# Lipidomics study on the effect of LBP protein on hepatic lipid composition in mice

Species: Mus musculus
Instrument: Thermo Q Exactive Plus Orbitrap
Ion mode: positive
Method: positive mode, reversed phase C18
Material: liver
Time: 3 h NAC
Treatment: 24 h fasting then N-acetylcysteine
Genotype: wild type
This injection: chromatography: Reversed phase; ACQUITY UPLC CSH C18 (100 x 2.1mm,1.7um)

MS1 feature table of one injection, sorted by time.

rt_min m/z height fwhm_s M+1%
1.64 502.292 3.9e7 13 29
1.64 1063.671 1.1e7 11 73
1.68 520.339 6.4e8 14 30
1.70 424.341 6.0e7 14 28
1.70 442.352 3.9e7 13 28
1.70 1039.671 1.4e7 11 66
1.74 570.351 8.9e7 25 32
1.74 478.292 4.3e7 12 25
1.76 542.321 1.6e7 16 32
1.80 546.354 3.7e7 13 31
1.82 508.339 9.9e6 11 28
1.86 528.307 1.7e7 14 32
1.88 374.362 2.7e7 10 22
1.90 330.336 8.2e7 9 21
1.94 400.341 9.1e7 12 25
1.94 572.370 1.6e7 13 34
1.97 991.671 7.0e7 9 53
1.97 518.321 2.5e7 24 27
1.97 1013.653 1.3e7 11 53
1.99 496.339 1.2e9 12 27
2.07 426.357 1.6e8 12 27
2.07 1017.686 2.5e7 10 63
2.07 356.351 2.1e7 15 22
2.09 522.354 4.0e8 12 28
2.09 454.292 6.5e7 11 24
2.21 480.308 7.7e7 12 26
2.21 452.372 2.3e7 12 29
2.23 480.343 5.6e7 11 26
2.31 510.354 2.2e7 13 27
2.38 438.297 2.2e7 12 23
2.47 464.313 1.5e7 13 27
2.53 402.393 1.5e7 12 28
2.58 358.367 5.2e7 10 25
2.66 428.372 6.2e7 14 28
2.73 1047.733 2.2e7 9 60
2.76 524.370 8.9e8 11 29
2.79 454.388 3.5e7 11 27
2.81 546.352 1.6e8 9 30
2.81 562.325 1.8e7 13 27
2.81 550.385 1.7e7 11 32
2.89 963.639 1.1e7 14 52
2.92 482.323 2.1e8 13 26
3.07 717.544 1.7e7 20 -
3.07 691.529 1.5e7 13 40
3.23 743.560 1.1e7 10 43
3.29 538.386 3.6e7 10 30
3.33 466.328 5.4e7 9 26
3.33 560.367 2.5e7 13 31
3.35 488.310 1.4e7 10 26
3.37 546.352 2.6e7 17 29
3.37 518.321 1.5e7 15 26
3.48 539.348 2.0e7 11 32
3.62 565.363 2.9e7 11 33
3.62 543.382 1.0e7 10 36
4.39 747.591 3.0e7 14 44
4.59 456.440 1.2e7 11 31
4.91 666.367 5.8e7 10 40
4.91 722.429 5.6e7 10 43
4.91 708.414 2.2e7 10 42
4.91 638.336 2.1e7 10 36
4.91 621.309 1.7e7 9 35
5.81 338.341 1.4e7 10 25
5.97 934.638 2.3e7 7 63
5.97 939.593 1.6e7 7 62
5.99 484.471 2.1e7 8 33
6.70 828.552 2.5e7 7 52
6.73 670.466 3.4e7 6 46
6.73 698.498 3.1e7 6 46
6.73 754.560 1.6e7 6 54
6.73 740.544 1.5e7 6 50
6.95 878.567 9.8e7 7 57
6.95 900.548 1.2e7 7 56
6.98 754.536 2.0e7 7 47
7.14 778.536 5.0e7 8 48
7.20 780.551 8.5e7 7 47
7.20 802.534 1.1e7 5 46
7.25 836.520 2.9e7 6 55
7.25 876.549 1.6e7 8 54
7.27 854.567 2.7e8 6 55
7.31 701.558 2.2e7 8 39
7.36 804.551 2.9e8 12 51
7.36 512.502 1.4e8 8 36
7.36 880.582 3.0e7 7 58
7.36 826.533 2.4e7 11 51
7.45 754.536 3.4e7 7 46
7.47 876.557 4.7e7 6 49
7.47 599.502 2.9e7 6 44
7.47 859.531 1.5e7 5 50
7.51 830.567 2.7e9 8 53
7.51 1660.127 7.7e7 6 110
7.51 207.638 2.9e7 8 15
7.51 207.645 1.8e7 8 13
7.51 207.889 1.5e7 8 -
7.55 394.346 7.3e7 7 27
7.57 762.505 4.9e7 7 53
7.57 812.520 4.6e7 6 51
7.59 781.555 6.5e7 12 -
7.59 902.573 3.6e7 7 62
7.59 625.518 2.1e7 7 51
7.59 885.546 1.1e7 7 53
